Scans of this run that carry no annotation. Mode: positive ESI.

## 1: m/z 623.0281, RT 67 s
mass/charge = 393.9715, 403.0017, 432.9475, 446.9392, 477.9847, 478.0156, 540.0021, 543.0770, 558.0602, 623.0343
Abund = 52, 47, 47, 40, 70, 39, 100, 40, 47, 66

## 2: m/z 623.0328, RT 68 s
mass/charge = 202.8947, 235.0372, 386.8856, 393.0562, 433.8334, 467.9185, 478.0906, 518.7314, 550.8549, 623.0276
Abund = 34, 32, 37, 40, 31, 41, 37, 51, 37, 100

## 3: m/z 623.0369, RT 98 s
mass/charge = 149.9524, 217.0787, 323.9527, 415.9693, 438.8030, 475.9906, 540.0112, 555.5062, 558.0035, 612.6611
Abund = 78, 79, 74, 71, 79, 100, 87, 73, 99, 78

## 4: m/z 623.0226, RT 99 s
mass/charge = 204.9697, 265.0312, 309.9471, 334.9241, 475.9979, 540.0028, 558.0173, 560.0153, 602.0071, 604.7827
Abund = 68, 70, 83, 79, 69, 100, 95, 91, 84, 79

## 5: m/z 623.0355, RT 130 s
mass/charge = 415.0618, 460.0911, 475.9977, 476.0454, 477.9853, 479.9567, 492.2583, 540.0125, 558.0136, 623.0280
Abund = 68, 62, 69, 67, 100, 63, 68, 73, 62, 96

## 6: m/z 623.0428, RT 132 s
mass/charge = 290.9274, 328.9342, 457.0224, 457.0988, 476.0008, 478.0129, 489.8227, 516.9220, 607.1537, 623.0419
Abund = 47, 47, 44, 52, 71, 49, 44, 43, 45, 100

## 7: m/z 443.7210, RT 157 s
mass/charge = 116.0719, 209.0510, 224.0130, 231.1255, 233.0692, 234.0718, 235.0690, 312.6689, 367.6675, 369.1631
Abund = 11, 10, 10, 11, 100, 22, 9, 10, 11, 10

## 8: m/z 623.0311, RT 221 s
mass/charge = 84.0747, 86.0971, 171.0753, 182.9669, 352.0176, 390.0862, 457.8979, 539.9965, 558.0225, 621.2918
Abund = 100, 92, 86, 89, 86, 99, 76, 93, 86, 77

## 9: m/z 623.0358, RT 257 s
mass/charge = 78.0428, 152.0654, 180.9719, 187.0766, 195.0830, 341.1845, 421.3340, 441.8271, 540.0043, 546.7103
Abund = 100, 97, 82, 81, 84, 82, 96, 99, 90, 89

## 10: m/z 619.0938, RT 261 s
mass/charge = 143.1169, 200.1884, 325.1238, 332.9770, 334.9567, 380.9497, 494.9611, 517.7356, 520.9518, 559.0914
Abund = 72, 83, 75, 68, 93, 67, 76, 100, 74, 72

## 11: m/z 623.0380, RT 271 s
mass/charge = 241.8913, 248.9192, 263.1673, 331.2058, 352.9790, 393.9788, 430.8781, 504.8275, 558.0012, 623.0312
Abund = 59, 64, 58, 66, 82, 75, 64, 60, 67, 100

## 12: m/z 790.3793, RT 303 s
mass/charge = 128.0535, 146.0315, 172.0450, 190.0268, 325.0680, 326.0697, 327.0663, 328.0721, 488.2992
Abund = 7, 4, 4, 5, 100, 28, 11, 5, 3

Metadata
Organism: Pseudomonas aeruginosa
Mass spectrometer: maXis
Run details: strain: PACF09; treatment: bicarbonate
Data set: Bicarbonate and Pseudomonas 3D
